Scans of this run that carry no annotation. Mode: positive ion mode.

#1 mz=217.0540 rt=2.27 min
strong (>30%): 141.0104 133.9273 96.9659 201.0439 77.0393 177.1545 201.0531
medium (5-30%): 176.0250 92.9004 137.9881 159.0162 180.0115 180.0845 133.9862

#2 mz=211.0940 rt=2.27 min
strong (>30%): 131.9302
medium (5-30%): 90.9047 96.9624 128.9516 141.9565
weak (<5%): 193.1330 149.9333 131.9530 192.0999 155.9767 173.9462 131.9681 89.9073 113.9377

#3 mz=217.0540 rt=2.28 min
strong (>30%): 133.9269 201.0470 92.9015 96.9628
medium (5-30%): 159.0204 135.9289 141.0075 131.0864 172.9915 156.9655 164.0946 183.9357 176.0034 189.1035

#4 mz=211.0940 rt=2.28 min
strong (>30%): 131.9309
medium (5-30%): 128.9501 90.9035 96.9612 111.9849
weak (<5%): 130.9383 113.9578 88.9019 170.9977 149.9411 154.0270 171.0374 183.1472 171.0202

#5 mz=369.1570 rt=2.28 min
strong (>30%): 355.0710 266.9970 355.0586
medium (5-30%): 239.9042 137.1313 266.8987 331.1741 116.0407 329.1631 241.9148 332.1346 297.0733 244.7902 141.0007

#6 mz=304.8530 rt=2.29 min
strong (>30%): 217.8607 173.8660 172.8631 223.9008 262.9897
medium (5-30%): 183.0100 129.8761 176.0739 225.0239 219.0794 179.0382 151.9158 225.0531 265.0983

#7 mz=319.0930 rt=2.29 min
strong (>30%): 279.0912 281.0518 280.0982 303.8232
medium (5-30%): 113.8730 192.8472 192.8335 276.0661 281.1132 238.8333 278.1020 137.9693 161.9228 238.8734

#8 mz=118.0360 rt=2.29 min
strong (>30%): 61.0065 102.0182 107.0651 59.0767 77.0403 93.0801

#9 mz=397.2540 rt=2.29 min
strong (>30%): 358.1767 359.0878 289.7818 337.1818 315.0950 272.8178 314.8299 278.9126 327.9978 211.8003 309.1415 341.0088 312.1828 241.1833

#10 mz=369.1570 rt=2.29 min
strong (>30%): 355.0767 267.0021 355.0583 239.9029 267.9919 217.8587
medium (5-30%): 336.1671 329.1029 327.0742 244.7897 356.0622 289.8934 307.0043 331.8896

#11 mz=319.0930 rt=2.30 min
strong (>30%): 279.0927 281.0472 236.9792 275.0675
medium (5-30%): 161.9208 219.8620 199.9422 280.0989 168.8617 277.1078 201.8826 237.0526 107.0860 159.0565

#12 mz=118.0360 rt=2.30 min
strong (>30%): 118.0359
weak (<5%): 93.0308

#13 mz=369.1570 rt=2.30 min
strong (>30%): 355.0732 239.9098 326.9638
medium (5-30%): 267.0041 279.9250 268.9961 215.8392 207.8208 331.2265 331.9999 331.9856 267.9938 87.9651 327.2552

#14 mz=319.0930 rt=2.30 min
strong (>30%): 279.0943 239.0784
medium (5-30%): 239.0653 172.8622 281.0456 236.8323 280.0920 161.9111 199.8712 236.8786 277.0567 230.8740 281.1178 238.8290

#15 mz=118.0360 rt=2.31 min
strong (>30%): 118.0364 80.0491

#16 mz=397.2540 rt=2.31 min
strong (>30%): 244.0018 177.1660 311.0670 267.8416 222.1001 207.0464 251.9887 124.0888 389.2478 139.9915 283.8071 284.8503 316.1457
medium (5-30%): 260.8471

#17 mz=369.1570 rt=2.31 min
strong (>30%): 266.9949 331.1636 239.9089 355.0736 355.0578 240.9021 332.1621 308.9831
medium (5-30%): 146.0705 286.9148 260.8490 283.8573 327.0776 269.9255

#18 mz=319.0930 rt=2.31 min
strong (>30%): 279.0971 236.8339
medium (5-30%): 241.0577 281.1269 302.2032 280.0966 192.8471 281.0527 277.2321 221.8923 144.8640 239.9746 155.8758 163.9990

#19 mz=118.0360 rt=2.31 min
strong (>30%): 118.0862 118.0315 117.0653
medium (5-30%): 118.0637

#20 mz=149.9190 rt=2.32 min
strong (>30%): 55.0541 111.9726 136.1108 108.8852 103.9806 97.0367 71.9401 105.1375

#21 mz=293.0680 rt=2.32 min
strong (>30%): 161.9206 167.9883 251.0755 189.9101 226.8723 139.9035 255.0599 211.9632 251.0424 226.8915 252.0808 95.0954 209.9341 210.9123

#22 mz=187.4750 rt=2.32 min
strong (>30%): 149.9624 80.9446 150.0745 104.9544 105.9768 111.9476 119.0833 104.9857 126.9602 149.9735
medium (5-30%): 107.9536 80.9559 106.9492 112.9504

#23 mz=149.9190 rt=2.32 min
strong (>30%): 111.9817 111.9690 133.0746 108.0424 70.9445 122.0018 108.9262 108.0631 135.1036 135.0767 133.0928
medium (5-30%): 70.9588 107.0367 121.0623

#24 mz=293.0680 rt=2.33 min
strong (>30%): 222.0031 256.2621 171.8676 217.8572 283.7345 237.0473 238.0210 228.9739 167.0093 99.1199 209.0232 275.0247 273.0269 219.2074

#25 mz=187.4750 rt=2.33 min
strong (>30%): 121.9721 145.9782 143.0870 147.9714 104.9514
medium (5-30%): 80.9441 108.9033 149.9693 134.0092 119.9731 134.0419 107.9666 105.9747 150.0691

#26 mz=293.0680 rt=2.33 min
strong (>30%): 233.9018 170.0066 172.8607 213.8894 216.0169 201.0422 255.0691 237.0543 273.0917 205.1517 251.0265 161.9157 189.9199 196.9556

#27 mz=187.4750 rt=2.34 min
strong (>30%): 104.9536 150.0726 121.9704 149.9693 80.9461 139.9740 167.9738 148.9794 174.0755 105.9722 107.9609
medium (5-30%): 128.9846 159.0746 153.0675

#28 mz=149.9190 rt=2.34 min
strong (>30%): 111.9692 70.9400 123.0920 110.0640
medium (5-30%): 68.9417 98.9577 134.0563 139.0704 146.1450

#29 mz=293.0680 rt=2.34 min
strong (>30%): 255.0652 293.0674 213.8936 251.9834 214.0161 213.0174 226.0688 81.0700 211.0063 254.0828 205.0126 210.0063 226.8701 173.8751

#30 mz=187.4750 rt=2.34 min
strong (>30%): 120.9746 149.9648 159.0959 147.9673 108.9054 145.9857 104.9527 144.0759 108.9597 146.0515 150.0748 103.0137 107.9470 167.9797

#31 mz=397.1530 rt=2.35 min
strong (>30%): 367.9225 338.8334 356.1293 356.9030 294.8472 249.8474 83.0851 159.8089 277.0409 91.0216 243.8006 263.1180 191.0121 221.0159

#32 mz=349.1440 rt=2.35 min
strong (>30%): 309.1555 267.1031 269.0852 194.8705 292.2332 219.8602 333.1362 289.9036 349.1405 267.9357 237.8720
medium (5-30%): 239.8569 309.2081 194.0743

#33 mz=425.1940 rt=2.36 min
strong (>30%): 211.8113 316.9818 251.8322 274.1638 366.9660 264.0760 407.3265 387.1293 316.8033 150.0783 162.1366 254.1865 343.8799 334.0186

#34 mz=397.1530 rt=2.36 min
strong (>30%): 357.9564 280.3286 109.0665 316.8647 97.0623 339.0025 184.9969 252.9566 250.1371 286.3306 238.8888 356.9797 295.1994 357.2012

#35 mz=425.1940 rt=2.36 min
strong (>30%): 339.1022 257.1922 377.0191 344.9823 337.8263 314.9481 334.1675 345.9718 303.0156 228.0179 337.0578 368.9634 324.9160 410.1192

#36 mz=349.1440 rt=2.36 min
strong (>30%): 267.1064 194.0730 306.1273 309.1534 293.0779 223.8828 222.0730 309.1177 250.9700 231.0771 310.1512 242.8282
medium (5-30%): 268.1353 282.9983

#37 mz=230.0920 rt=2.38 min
strong (>30%): 109.9496 157.9101 121.9849 224.0415 132.9557 184.9609 69.0975 100.9623 124.9900 132.9750 192.9718 150.9389 83.9959 201.0438

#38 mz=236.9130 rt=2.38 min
strong (>30%): 195.0859
medium (5-30%): 195.9296 194.9546 196.0892 197.9315 108.9610 138.0654
weak (<5%): 113.9405 195.9061 156.8499 147.0867 179.0797 170.8293 195.1303

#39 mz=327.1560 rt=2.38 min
strong (>30%): 285.1021 286.1050
medium (5-30%): 246.8623 202.8726 195.9292 268.9764
weak (<5%): 218.8660 200.8815 89.0625 172.8576 286.9789 287.1095 226.8616 172.8689

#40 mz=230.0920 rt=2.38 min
strong (>30%): 192.9822 164.9883 189.1045 201.0396 216.0893 174.0945 193.1423 215.0386 214.1156 115.9608 95.0723 171.9025 121.9697 105.0739

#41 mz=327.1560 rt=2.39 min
strong (>30%): 285.0999
medium (5-30%): 286.1042 246.8621 202.8721 195.9312
weak (<5%): 133.0780 172.8539 172.8662 268.9785 226.8773 190.8805 198.0740 285.1887 248.9819

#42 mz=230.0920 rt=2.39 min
strong (>30%): 109.9500 188.0312 136.0876 188.0216 166.9183 186.0504 193.1066 189.1090 145.0088 142.1244 189.1478 168.0317 148.0813 187.9213

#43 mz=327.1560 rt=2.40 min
strong (>30%): 285.1017 246.8627
medium (5-30%): 172.8623 202.8715 286.1035 195.9305 200.8731
weak (<5%): 235.8645 247.8649 286.1675 244.8675 197.9254 189.9682 268.9811

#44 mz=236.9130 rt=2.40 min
strong (>30%): 195.0877 195.9309
medium (5-30%): 196.0865 197.9291 183.9369 154.9679 158.9021 194.9534 138.0704 196.0960 124.9326 155.9846
weak (<5%): 142.9055 113.9426

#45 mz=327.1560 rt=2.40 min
strong (>30%): 285.1018
medium (5-30%): 286.1059 246.8617 202.8734 172.8634
weak (<5%): 287.1071 268.9819 195.9340 190.8698

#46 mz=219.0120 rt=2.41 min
strong (>30%): 201.0455 96.9642 95.9738 141.0090 139.9245 137.9858 159.0181
medium (5-30%): 213.8574 139.9627 205.0933 176.9289 178.0097 137.9233 142.0695

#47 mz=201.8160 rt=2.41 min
strong (>30%): 96.9593 121.9721 145.0677 158.9662 174.0876 144.9954 97.9677 162.8973 160.0763 181.0099 107.0891 146.9725 161.1304 163.0438

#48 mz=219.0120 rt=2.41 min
strong (>30%): 95.9774 201.0492 159.0171 96.9614 111.9677 191.1008 178.1299 139.9660 137.9892 180.0025 140.9654 95.9706 139.9205 201.0330

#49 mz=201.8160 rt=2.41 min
strong (>30%): 145.9565 141.9559 146.0690 163.9415 161.1418 120.9769 163.0539 106.0209 163.9998 184.0433 158.9775 140.9516 168.8634 113.9671

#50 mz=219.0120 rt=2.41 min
strong (>30%): 95.9743 201.0489 137.9889 96.9581 141.0110
medium (5-30%): 163.0780 129.0738 111.9625 128.9521 177.1659 138.9659 159.0228 162.9685 178.9262

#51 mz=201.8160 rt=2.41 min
strong (>30%): 97.9702 121.9713 183.0355 161.0340 162.0028 161.0963 163.9021 177.0860 95.0477 164.0097 139.9868 118.9853 176.0747 135.0045

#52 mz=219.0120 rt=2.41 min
strong (>30%): 201.0429 141.0123 96.9605 95.9722 139.9616 202.0554 159.0198 135.0335
medium (5-30%): 140.9647 135.9255 190.0826 163.0418 202.1009 178.1245

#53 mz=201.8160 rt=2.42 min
strong (>30%): 97.9690 128.0738 163.0095 138.9599 95.0794 141.9608
medium (5-30%): 121.9705 117.9328 144.0158 133.0978 183.1323 163.0881 161.9992 122.9846

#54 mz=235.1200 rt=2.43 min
strong (>30%): 195.0881
medium (5-30%): 195.9339 194.9525 196.0910 138.0665 184.0478 113.9396 197.9281 196.9965 78.9594 179.1064 220.0918 193.8083 155.9765

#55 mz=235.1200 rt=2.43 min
strong (>30%): 195.0860
medium (5-30%): 195.9337 113.9392 196.0844 179.1056 194.9502 197.9278 108.9634 194.9602
weak (<5%): 138.0662 196.0984 92.9624 146.9784 201.1126

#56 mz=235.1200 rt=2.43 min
strong (>30%): 195.0872
medium (5-30%): 195.9308 113.9426 196.0947 197.9260 194.9569 92.9662
weak (<5%): 195.9115 154.9686 196.0847 138.0622 197.0772 215.9361 196.9358

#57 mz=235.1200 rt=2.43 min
strong (>30%): 195.0885
medium (5-30%): 195.9295 194.9533 195.9081 155.9738 196.0970 191.0983
weak (<5%): 113.9377 196.0842 110.9755 92.9661 196.0117 167.9175 197.0045

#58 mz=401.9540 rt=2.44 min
strong (>30%): 319.1700 322.1737 348.1640 257.7427 124.1056 288.0521 343.1705 132.8899 142.1406 213.9494 107.1387 321.1457 264.3334 135.0526

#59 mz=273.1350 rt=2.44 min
strong (>30%): 150.1055 172.8632 217.8538 173.8701 225.8646 193.9978 124.0861 193.9138 189.0400 194.9778 189.9472
medium (5-30%): 235.1652 234.1942 172.9648

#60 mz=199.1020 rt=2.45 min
strong (>30%): 96.9612 117.9356 115.9637
medium (5-30%): 116.9752 158.9642 115.9820 106.9916 114.9691 159.0176 157.9844 185.0547 94.9646 97.9692 158.0072

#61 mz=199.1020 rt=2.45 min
strong (>30%): 96.9618 117.9368 115.9821 199.1021 116.9739
medium (5-30%): 159.9884 179.9957 184.0915 128.9520 99.9523 158.9611 106.9937 136.9515 160.0287

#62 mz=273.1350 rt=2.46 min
strong (>30%): 193.9163 172.8633 173.8722 234.9829 150.1023 137.9663 234.0080 193.9664 217.8641
medium (5-30%): 235.1370 145.1027 175.9138 235.0325 189.9484

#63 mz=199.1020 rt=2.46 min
strong (>30%): 96.9603 117.9349
medium (5-30%): 158.0036 116.9758 159.1213 97.9707 115.9649 138.9637 120.9706 114.9688 158.9617 98.9746 171.0635 128.9531

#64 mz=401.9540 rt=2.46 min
strong (>30%): 319.1697 262.9601 363.0411 314.8067 345.1997 250.8514 323.0170 288.9336 318.7800 284.9031 320.1285 344.1139
medium (5-30%): 155.9858 319.1998

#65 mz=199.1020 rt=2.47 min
strong (>30%): 96.9626 117.9360
medium (5-30%): 115.9627 158.9623 114.9669 97.9688 156.9570 116.9733 141.9564 97.9597 106.9922 159.0911 116.9628 158.0316

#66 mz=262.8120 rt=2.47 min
strong (>30%): 221.9822 223.1099 130.9882 182.9138 117.9436 222.0309 225.0536 180.9619 225.8672 199.8361 223.9089 181.9918 177.0355 63.0607

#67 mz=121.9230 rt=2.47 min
strong (>30%): 88.9124 69.9613 80.0459

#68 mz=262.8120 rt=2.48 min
strong (>30%): 223.9070 180.9928 207.0284 136.9381 221.1721 246.0179 225.0369 179.9098 224.0489 225.1487 221.9918 204.8990 222.0258 139.9824

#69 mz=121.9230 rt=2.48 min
strong (>30%): 106.0353

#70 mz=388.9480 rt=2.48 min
strong (>30%): 309.1591 89.0601
medium (5-30%): 351.1566 133.0859 347.1653 199.0538 347.0985 267.1702 309.1817 131.0896 301.8425 348.1619 235.9950 261.0031

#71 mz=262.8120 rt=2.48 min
strong (>30%): 221.9949 223.9069 223.1185 221.1709 222.1670 223.0605 221.1097 169.9656 222.0273 94.1089 182.9994 177.9751 225.8643 223.2082

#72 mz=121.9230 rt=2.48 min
strong (>30%): 106.0320 80.0517 106.0677

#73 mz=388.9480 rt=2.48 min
strong (>30%): 309.1485 261.8235 372.2183 228.9395 165.0042 305.8704 291.8695 308.8746 371.2226 246.0690 133.0840 309.1207 310.1778 351.2042

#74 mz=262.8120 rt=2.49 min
strong (>30%): 224.8775 133.9162 221.1766 151.9257 223.9144 225.8723 135.1177 207.0277 252.9445 161.9199 221.1015 168.0305 247.1149 224.1171

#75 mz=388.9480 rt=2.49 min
strong (>30%): 89.0589 309.1504 133.0821 351.1592 309.1193 348.1301 189.9291
medium (5-30%): 286.0114 351.0133 202.9198 300.3583 288.9152 198.9675 351.3112

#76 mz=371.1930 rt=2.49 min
strong (>30%): 355.0706 334.1656 266.9979
medium (5-30%): 356.0677 333.1405 239.8966 267.9957 268.9946 333.1760 238.0655 217.9901 333.0042 113.9343 332.1422

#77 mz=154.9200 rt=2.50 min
strong (>30%): 113.9635 72.9374
medium (5-30%): 114.9605 135.9922 128.0536 114.9687 127.0902
weak (<5%): 115.9693 144.0861 116.0421 109.0595 115.9542 97.9734 111.0643

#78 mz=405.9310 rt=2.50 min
strong (>30%): 368.2379 325.1444 327.2098 345.2151 81.0736
medium (5-30%): 368.9961 279.2114 332.1611 279.1888 311.2073 281.0639 312.8908 347.2025 253.3061

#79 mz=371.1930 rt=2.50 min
strong (>30%): 266.9973 355.0666 239.9047 334.1524 241.9012 356.0709 332.1517
medium (5-30%): 239.8551 357.0673 277.0882 333.1520 293.1067 184.0197 141.9737

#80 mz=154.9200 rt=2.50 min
strong (>30%): 113.9647
medium (5-30%): 72.9374
weak (<5%): 115.9679 97.9732 95.0479 100.9905 112.9713 138.0652

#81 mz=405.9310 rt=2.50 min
strong (>30%): 368.2365 327.2123 325.1448 323.1709 226.0626 347.1790 343.1635 348.0807 319.0605 345.2339 367.4005
medium (5-30%): 201.9021 283.2059 217.0621

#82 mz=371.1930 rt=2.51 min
strong (>30%): 355.0678 266.9991 334.1592 356.0634
medium (5-30%): 332.1405 241.9045 268.0019 357.0697 333.1499 334.0201 330.1301 285.0027 291.1095 329.1721

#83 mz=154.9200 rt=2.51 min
strong (>30%): 113.9633 72.9373
medium (5-30%): 153.0732
weak (<5%): 129.0764 115.9679 141.0725 115.9586 74.9343 73.9332 114.9667 117.0095 141.0439 115.0539 142.0792

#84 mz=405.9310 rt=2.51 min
strong (>30%): 327.2093 368.2354 325.1436 277.8856 335.1702
medium (5-30%): 346.9992 281.1785 364.0624 348.8517 228.1432 217.1557 173.0965 323.1570 367.2455

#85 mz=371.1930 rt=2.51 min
strong (>30%): 355.0702 334.1551 266.9986
medium (5-30%): 356.0769 241.8996 268.0009 332.1494 216.8731 289.0797 291.1035 356.0648 333.1496 331.1324 181.0026

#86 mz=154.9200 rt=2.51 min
strong (>30%): 113.9636 72.9359
medium (5-30%): 114.9671 97.9719
weak (<5%): 112.9625 117.9605 127.0324 141.0704 136.0399 115.9662 138.0646

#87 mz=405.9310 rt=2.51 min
strong (>30%): 368.2370 327.2118
medium (5-30%): 365.0141 265.1516 298.3629 335.1756 109.9790 241.8590 318.0016 285.1385 318.7931 268.1843 325.1400 255.0650

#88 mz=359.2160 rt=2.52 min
strong (>30%): 341.0224 317.1857 277.9544 272.1263 279.1156 72.0018 321.1524 319.1897 222.9105 236.9746 258.8710 245.1896 219.9678 209.8397

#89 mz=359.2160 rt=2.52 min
strong (>30%): 288.1855 343.0296 297.2121 254.8663 319.0025 258.9983 319.0374 258.8521 276.8821 319.1795 257.8386 230.8949 341.0168 319.2068

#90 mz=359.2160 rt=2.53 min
strong (>30%): 245.2073 267.1151 273.0422 263.0034 340.2509 281.1163 236.9678 183.0357 275.0815 321.2048 276.9236 297.0125 288.1768 260.9871

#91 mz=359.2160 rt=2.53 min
strong (>30%): 341.0144 275.0748 259.8657 237.9664 173.0654 245.1943 154.9683 279.1148 277.0772 277.1575 320.0954 321.1503 281.1225 247.9753

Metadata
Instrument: Xevo TQ MS
Run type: blank
Study: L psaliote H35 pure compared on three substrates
